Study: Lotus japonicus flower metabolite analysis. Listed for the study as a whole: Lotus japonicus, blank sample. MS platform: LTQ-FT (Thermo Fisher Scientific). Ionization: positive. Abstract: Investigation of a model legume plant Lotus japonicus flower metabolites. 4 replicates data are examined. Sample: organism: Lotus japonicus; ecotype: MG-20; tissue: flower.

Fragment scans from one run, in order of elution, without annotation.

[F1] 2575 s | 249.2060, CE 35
dominant, >30%: 173.0414
intermediate, 10-30%: 117.1512
minor, <10%: 101.1154	174.1803	175.0765	231.2179

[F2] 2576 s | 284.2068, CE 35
dominant, >30%: 239.0866
minor, <10%: 240.1060

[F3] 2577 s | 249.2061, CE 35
dominant, >30%: 173.0313
intermediate, 10-30%: 116.9888
minor, <10%: 174.0512	175.0427	231.0058

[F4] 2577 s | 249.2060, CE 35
dominant, >30%: 114.9884	173.0114
minor, <10%: 117.0939	133.0242	175.1491	230.9568

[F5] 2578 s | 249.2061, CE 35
dominant, >30%: 114.9973	173.0056
intermediate, 10-30%: 117.0713
minor, <10%: 174.0737	174.9515	231.1073

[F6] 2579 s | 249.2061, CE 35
dominant, >30%: 173.0380
intermediate, 10-30%: 114.9550	117.1314
minor, <10%: 101.0813	174.2267	175.1491	231.0804

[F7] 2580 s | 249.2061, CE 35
dominant, >30%: 114.9973	173.0155
intermediate, 10-30%: 117.0652
minor, <10%: 101.1069	174.2043	175.1117	191.1359	231.1043

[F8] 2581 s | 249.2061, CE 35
dominant, >30%: 173.0567
intermediate, 10-30%: 115.0197	117.1212
minor, <10%: 101.0795	174.2048	175.1322	230.9841

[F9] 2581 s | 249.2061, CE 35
dominant, >30%: 173.0473
intermediate, 10-30%: 115.0562	117.0210
minor, <10%: 101.0636	175.1609	231.2194

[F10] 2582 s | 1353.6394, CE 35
dominant, >30%: 423.3722	581.3037	599.3562	616.9105	1206.9996
intermediate, 10-30%: 441.1771	598.7092	635.0421	781.0643	797.1566	868.9425
minor, <10%: 405.3800	410.4866	556.4043	557.0935	568.8023	586.9476	604.9602	634.2770	688.8450	762.9654	779.1655	780.4501	850.9767	864.8969	925.1051	942.6344	943.4037	1027.9746	1189.1617	1190.2528	1191.1294	1192.0878	1206.3357	1307.4878	1335.3910

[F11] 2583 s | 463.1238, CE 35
dominant, >30%: 317.0516

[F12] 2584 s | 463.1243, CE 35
dominant, >30%: 317.0748

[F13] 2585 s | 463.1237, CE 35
dominant, >30%: 317.0929

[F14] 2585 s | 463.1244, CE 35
dominant, >30%: 317.0737

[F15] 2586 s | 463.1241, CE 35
dominant, >30%: 317.0543

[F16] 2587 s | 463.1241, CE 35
dominant, >30%: 317.1136

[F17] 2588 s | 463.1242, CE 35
dominant, >30%: 317.0769

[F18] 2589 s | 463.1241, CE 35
dominant, >30%: 317.1211

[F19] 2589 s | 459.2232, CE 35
dominant, >30%: 211.1053
intermediate, 10-30%: 175.1396	193.1622	423.0203
minor, <10%: 397.0720	415.2436	440.9362

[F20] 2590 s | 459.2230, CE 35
dominant, >30%: 211.1093
intermediate, 10-30%: 175.2152	193.1706	423.0551
minor, <10%: 133.0712	135.1792	397.1226	415.2849	440.8528

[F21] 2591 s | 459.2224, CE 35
dominant, >30%: 211.0848
intermediate, 10-30%: 193.2172	423.1156
minor, <10%: 397.0321	415.2865	440.7769

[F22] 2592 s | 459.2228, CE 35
dominant, >30%: 211.1192
intermediate, 10-30%: 193.1580	423.0770
minor, <10%: 133.1544	135.1150	397.1387	415.2721	440.8858

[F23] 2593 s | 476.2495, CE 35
dominant, >30%: 315.0828	459.1524
intermediate, 10-30%: 457.3526	458.3753	466.3004
minor, <10%: 193.1537	313.0883	317.1364	333.0527	345.4127	394.0845	403.2401	413.3360	430.1495	431.1204	440.3831	456.5521	460.0390	467.3431

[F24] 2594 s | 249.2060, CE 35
dominant, >30%: 115.0239	173.0226
minor, <10%: 101.0834	174.1128	175.0651	230.8581

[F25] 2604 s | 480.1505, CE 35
dominant, >30%: 301.0770

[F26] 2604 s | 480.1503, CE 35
dominant, >30%: 301.0685

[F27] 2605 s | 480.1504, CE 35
dominant, >30%: 301.1284

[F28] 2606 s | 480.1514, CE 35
dominant, >30%: 301.1074

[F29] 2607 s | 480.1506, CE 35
dominant, >30%: 301.0995

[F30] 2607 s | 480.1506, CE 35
dominant, >30%: 301.1140
